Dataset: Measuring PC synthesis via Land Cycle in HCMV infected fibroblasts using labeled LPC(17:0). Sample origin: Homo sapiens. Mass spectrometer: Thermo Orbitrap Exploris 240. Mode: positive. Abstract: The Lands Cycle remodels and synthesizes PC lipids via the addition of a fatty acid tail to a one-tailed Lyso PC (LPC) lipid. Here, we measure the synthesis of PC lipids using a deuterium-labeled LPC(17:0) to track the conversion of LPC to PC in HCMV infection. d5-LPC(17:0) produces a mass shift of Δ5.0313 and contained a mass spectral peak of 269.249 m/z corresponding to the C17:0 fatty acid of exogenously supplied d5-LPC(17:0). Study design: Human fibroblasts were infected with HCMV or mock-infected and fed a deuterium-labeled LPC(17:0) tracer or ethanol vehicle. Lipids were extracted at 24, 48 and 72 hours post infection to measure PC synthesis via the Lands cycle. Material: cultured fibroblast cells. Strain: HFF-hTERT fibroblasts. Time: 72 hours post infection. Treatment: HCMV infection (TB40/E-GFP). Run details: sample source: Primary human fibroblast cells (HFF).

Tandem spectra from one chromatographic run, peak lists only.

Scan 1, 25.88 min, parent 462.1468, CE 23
228.966(100) 331.188(20) 59.033(18) 147.908(18)
107.145(17) 171.972(17)

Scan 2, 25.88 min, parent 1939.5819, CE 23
1909.490(100) 502.048(99) 640.176(97) 326.239(96)
520.703(94) 181.486(92) 1233.206(89) 176.767(85)
158.703(80)

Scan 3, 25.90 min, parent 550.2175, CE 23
287.122(100) 426.002(92) 228.962(89) 121.015(81)
97.134(75) 300.842(75) 166.959(71)

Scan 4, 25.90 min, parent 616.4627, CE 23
289.853(100) 111.055(97) 79.926(86) 585.525(85)
337.956(78) 111.043(77)

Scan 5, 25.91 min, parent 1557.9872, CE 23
263.800(100) 198.584(99) 552.023(96) 226.166(93)
294.112(88) 158.980(88) 174.991(83)

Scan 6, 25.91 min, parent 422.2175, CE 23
79.052(100) 206.877(99) 88.019(93) 87.872(87)

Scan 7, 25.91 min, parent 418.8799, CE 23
313.005(100) 128.116(95) 144.168(93) 361.135(93)
147.934(91) 259.717(88)

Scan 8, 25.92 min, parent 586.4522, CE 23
202.089(100) 362.413(69) 394.051(64) 218.025(60)
479.932(57) 357.026(57) 225.278(55) 135.865(55)

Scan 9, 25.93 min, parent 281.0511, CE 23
281.051(100) 250.729(46) 260.829(44) 86.013(38)
232.093(37)

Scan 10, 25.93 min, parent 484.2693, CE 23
484.276(100) 202.089(39) 133.159(29) 215.239(26)
214.249(26) 469.418(26) 459.381(25) 222.900(25)
85.063(23)

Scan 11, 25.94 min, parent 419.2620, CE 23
228.971(100) 219.222(31) 287.293(30) 281.288(29)
298.006(28) 224.856(25)

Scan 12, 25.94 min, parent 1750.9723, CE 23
228.974(100) 469.180(43) 181.334(42) 156.097(40)

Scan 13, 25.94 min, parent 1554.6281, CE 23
202.089(100) 1138.381(93) 273.668(87) 1415.876(76)
940.253(76) 156.509(73) 825.212(72) 317.063(71)
967.776(67)

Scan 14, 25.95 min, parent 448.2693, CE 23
228.961(100) 228.972(83) 105.876(82) 391.788(76)
357.727(66) 195.019(62) 163.191(61)

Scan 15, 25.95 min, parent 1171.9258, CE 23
210.191(100) 315.214(95) 214.025(95) 1089.359(93)
529.216(91) 925.981(87) 669.628(83) 670.815(76)

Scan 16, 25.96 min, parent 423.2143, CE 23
423.214(100) 171.224(7) 269.180(6) 55.024(6)

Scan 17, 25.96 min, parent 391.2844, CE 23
179.208(100) 384.944(97) 55.050(97) 328.144(94)
155.864(90) 61.950(84) 267.849(82)

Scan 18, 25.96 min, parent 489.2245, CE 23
489.226(100) 53.921(6) 85.103(6) 107.901(6)
70.922(5)

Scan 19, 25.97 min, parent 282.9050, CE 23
235.193(100) 143.107(82)

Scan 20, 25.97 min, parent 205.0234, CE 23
205.023(100) 88.978(14) 145.942(8) 67.077(8)
51.940(8) 49.073(7) 80.018(7) 95.046(7)

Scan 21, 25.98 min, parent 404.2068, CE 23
88.978(100) 341.624(93) 87.826(80) 69.801(75)
311.109(72) 296.492(72) 207.673(70) 51.672(69)
59.798(67) 116.527(65) 54.652(64) 63.599(60)
285.419(59)

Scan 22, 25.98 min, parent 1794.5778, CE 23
202.089(100) 252.785(72) 265.904(59) 998.274(59)
636.572(58) 228.781(57) 376.586(57) 418.927(56)
418.771(56) 1311.525(53) 508.301(51) 186.912(50)
203.858(50) 250.921(49) 161.342(49) 161.419(47)

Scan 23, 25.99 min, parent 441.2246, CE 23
441.225(100) 228.966(5) 88.978(4) 378.136(3)
203.996(3) 431.175(3) 199.863(3) 152.161(3)
138.102(3)

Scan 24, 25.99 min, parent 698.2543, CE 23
295.104(100) 369.122(83) 448.441(71) 215.749(71)
394.111(70) 233.861(62) 467.983(61) 403.982(60)

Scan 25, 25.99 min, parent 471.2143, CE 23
471.213(100) 155.149(14) 226.848(14) 432.133(13)
128.975(13) 55.014(13) 217.767(12) 51.990(12)
219.938(12)

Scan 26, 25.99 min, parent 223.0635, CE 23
223.063(100) 202.840(24) 140.080(21) 87.917(20)
71.995(19)

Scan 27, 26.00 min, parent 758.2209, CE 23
299.061(100) 503.106(65) 429.089(62) 359.028(47)
281.051(46) 355.069(46) 415.037(43) 225.043(18)
239.095(18) 221.085(17) 149.045(14) 341.018(10)
295.105(8) 369.123(8) 347.732(7) 119.863(7)
563.071(7) 178.057(7) 167.056(6)

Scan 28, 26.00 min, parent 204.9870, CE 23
204.987(100) 88.978(11) 155.998(8) 101.099(7)

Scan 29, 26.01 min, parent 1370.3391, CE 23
202.089(100) 188.994(71) 877.112(70) 518.146(68)
686.641(62) 535.526(62) 422.285(58) 196.894(54)

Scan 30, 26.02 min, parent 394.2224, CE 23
202.090(100) 66.045(57) 274.963(55) 277.774(55)
67.072(54) 216.213(49) 135.983(48) 65.096(48)
185.909(47) 299.789(45)

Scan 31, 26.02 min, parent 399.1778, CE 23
399.178(100) 228.966(5) 111.116(2) 143.845(2)
189.155(2) 57.912(2)

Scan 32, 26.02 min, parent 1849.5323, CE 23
202.090(100) 511.098(64) 913.806(57) 919.482(57)
1563.689(57) 284.642(56) 1364.096(56) 1622.177(55)
267.985(54) 265.768(53) 318.438(50)

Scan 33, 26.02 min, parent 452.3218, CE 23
123.969(100) 355.354(95) 65.891(86) 422.467(83)
327.067(81) 131.130(79) 384.691(77)

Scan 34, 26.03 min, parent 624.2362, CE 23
228.966(100) 528.352(81) 316.220(75) 167.210(71)
76.001(68) 223.229(68) 242.980(67)

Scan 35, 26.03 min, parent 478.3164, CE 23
228.966(100) 228.957(25) 181.929(23) 235.831(21)
277.827(21) 229.053(20) 55.933(19)

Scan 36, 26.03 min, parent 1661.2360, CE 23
228.969(100) 1470.511(48) 1211.218(48) 361.696(47)
187.587(47) 774.722(45) 777.695(42)

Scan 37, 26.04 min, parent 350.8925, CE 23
159.733(100) 73.753(87) 63.070(84) 299.945(81)
50.462(77) 136.312(70) 197.776(70)

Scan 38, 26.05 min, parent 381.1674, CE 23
381.167(100) 327.651(6) 273.220(5) 53.925(5)

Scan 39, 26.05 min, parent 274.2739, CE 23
274.274(100) 228.971(11) 58.041(6) 67.083(5)

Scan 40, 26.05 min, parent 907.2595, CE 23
202.089(100) 651.460(76) 355.072(69) 576.044(68)
429.089(63) 284.176(62) 681.242(61) 524.879(60)
108.850(57) 874.812(56) 319.176(56) 148.854(54)
